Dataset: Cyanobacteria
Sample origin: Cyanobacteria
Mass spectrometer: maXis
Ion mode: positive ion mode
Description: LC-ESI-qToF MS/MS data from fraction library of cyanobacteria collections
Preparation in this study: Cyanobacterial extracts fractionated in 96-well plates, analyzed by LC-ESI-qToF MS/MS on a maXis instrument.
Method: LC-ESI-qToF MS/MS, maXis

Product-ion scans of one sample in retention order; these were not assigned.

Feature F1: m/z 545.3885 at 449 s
56.008: 13;
148.995: 12;
211.205: 39;
301.172: 12;
317.179: 100;
318.179: 30;
335.188: 77;
338.202: 12;
405.181: 13;
545.394: 12

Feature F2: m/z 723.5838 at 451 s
262.179: 57;
267.162: 44;
285.173: 77;
355.224: 41;
359.256: 31;
383.254: 75;
384.258: 52;
392.315: 100;
495.370: 56;
513.383: 45

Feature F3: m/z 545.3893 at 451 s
211.203: 9;
212.207: 7;
273.179: 8;
317.177: 100;
318.183: 34;
335.152: 5;
335.189: 70;
336.190: 11;
337.195: 12;
520.391: 6

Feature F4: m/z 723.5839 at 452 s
262.178: 17;
285.176: 14;
359.257: 28;
360.257: 21;
383.256: 100;
384.258: 68;
385.258: 14;
391.243: 20;
392.317: 38;
495.375: 13

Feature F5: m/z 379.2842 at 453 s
153.094: 36;
277.216: 71;
285.178: 22;
301.213: 31;
319.228: 100;
320.230: 30;
337.235: 38;
338.239: 18;
377.268: 20;
379.281: 61

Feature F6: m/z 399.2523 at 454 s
191.103: 9;
271.166: 61;
272.170: 9;
311.198: 14;
312.205: 100;
313.208: 23;
329.211: 14;
353.207: 18;
381.234: 14;
399.250: 72

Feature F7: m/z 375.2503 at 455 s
162.968: 11;
167.110: 7;
169.103: 7;
263.179: 7;
289.163: 9;
319.239: 8;
333.151: 7;
343.260: 10;
373.236: 15;
375.247: 100

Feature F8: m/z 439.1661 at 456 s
157.104: 4;
313.236: 8;
317.190: 4;
357.240: 100;
358.239: 32;
359.218: 6;
359.252: 7;
383.265: 6;
437.170: 20;
439.165: 33

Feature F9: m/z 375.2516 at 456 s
159.089: 12;
207.098: 14;
275.207: 12;
277.214: 20;
287.158: 11;
319.229: 15;
355.158: 12;
373.228: 14;
373.355: 10;
375.250: 100

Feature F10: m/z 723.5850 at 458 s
359.217: 55;
359.253: 38;
360.222: 25;
361.271: 20;
383.255: 100;
384.256: 31;
385.264: 16;
392.322: 23;
495.349: 20;
721.498: 35

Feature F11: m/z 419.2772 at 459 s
221.115: 16;
222.122: 33;
237.113: 11;
277.141: 14;
285.174: 10;
379.231: 13;
401.265: 10;
403.208: 14;
417.263: 33;
419.275: 100

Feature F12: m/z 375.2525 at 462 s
247.167: 9;
248.174: 10;
249.146: 100;
250.149: 16;
288.206: 76;
289.208: 22;
329.208: 24;
330.216: 8;
357.240: 12;
375.249: 71

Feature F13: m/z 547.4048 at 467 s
241.194: 7;
293.179: 85;
294.186: 18;
308.223: 6;
311.188: 100;
312.192: 14;
329.199: 27;
330.203: 18;
545.398: 25;
547.399: 35

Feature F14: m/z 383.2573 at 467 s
381.240: 61;
383.256: 100

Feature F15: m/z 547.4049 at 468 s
293.180: 78;
294.179: 14;
311.190: 100;
311.321: 9;
312.196: 36;
313.194: 13;
329.201: 62;
331.192: 9;
545.393: 21;
547.404: 44

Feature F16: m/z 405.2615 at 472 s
46.958: 10;
108.985: 9;
157.064: 9;
167.036: 11;
269.173: 10;
289.173: 9;
380.096: 8;
389.254: 10;
403.278: 11;
405.258: 100

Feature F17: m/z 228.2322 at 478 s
91.055: 7;
98.093: 7;
126.970: 6;
142.046: 8;
146.958: 6;
167.043: 7;
187.084: 6;
197.105: 8;
210.154: 6;
228.231: 100

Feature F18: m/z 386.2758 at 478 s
153.055: 37;
171.075: 32;
204.116: 35;
238.154: 31;
330.332: 45;
343.205: 45;
361.116: 36;
375.250: 40;
383.258: 51;
384.257: 100

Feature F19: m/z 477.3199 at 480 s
151.022: 7;
161.093: 10;
197.994: 6;
209.047: 6;
305.253: 12;
343.193: 100;
344.197: 18;
361.199: 9;
475.317: 7;
477.320: 25

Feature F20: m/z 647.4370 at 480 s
343.192: 100;
344.196: 17;
345.204: 5;
349.205: 4;
361.203: 21;
363.205: 4;
365.203: 4;
387.273: 5;
647.434: 5

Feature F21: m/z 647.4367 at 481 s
343.194: 100;
344.197: 27;
345.196: 4;
361.205: 24;
362.207: 4;
647.431: 13

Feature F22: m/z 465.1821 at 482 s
298.793: 7;
335.145: 6;
335.189: 6;
383.256: 100;
384.256: 42;
385.273: 14;
425.777: 7;
463.183: 32;
463.307: 9;
465.181: 24

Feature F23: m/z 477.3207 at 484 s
173.112: 8;
185.132: 8;
298.928: 8;
359.934: 10;
384.171: 8;
411.184: 10;
419.276: 21;
420.280: 16;
475.340: 9;
477.319: 100

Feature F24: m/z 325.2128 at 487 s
107.085: 10;
111.082: 6;
113.056: 6;
280.215: 7;
281.240: 6;
282.192: 6;
292.166: 6;
299.180: 7;
323.234: 8;
325.211: 100

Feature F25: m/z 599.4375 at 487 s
279.235: 5;
319.195: 76;
320.200: 7;
337.205: 100;
338.211: 18;
341.185: 6;
355.216: 9;
497.289: 6;
597.368: 7;
599.430: 9

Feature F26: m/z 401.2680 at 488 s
231.135: 49;
271.165: 13;
272.174: 100;
273.177: 27;
275.163: 21;
289.175: 17;
313.177: 76;
314.180: 20;
383.254: 20;
401.265: 96

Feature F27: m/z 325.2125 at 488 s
117.072: 8;
194.179: 8;
243.239: 15;
283.897: 7;
289.999: 8;
298.218: 7;
299.187: 11;
305.208: 8;
323.252: 9;
325.210: 100

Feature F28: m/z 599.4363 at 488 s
105.071: 12;
208.225: 8;
303.230: 12;
306.333: 8;
319.192: 83;
320.195: 23;
337.205: 100;
338.207: 32;
355.206: 14;
599.429: 20

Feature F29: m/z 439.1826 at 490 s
117.076: 11;
264.236: 11;
325.223: 11;
326.183: 12;
337.252: 11;
359.255: 100;
360.262: 18;
361.271: 31;
396.034: 13;
439.179: 20

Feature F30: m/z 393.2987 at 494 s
222.152: 15;
263.159: 18;
291.193: 38;
292.202: 16;
313.166: 16;
325.220: 19;
335.286: 15;
337.199: 17;
391.280: 19;
393.295: 100
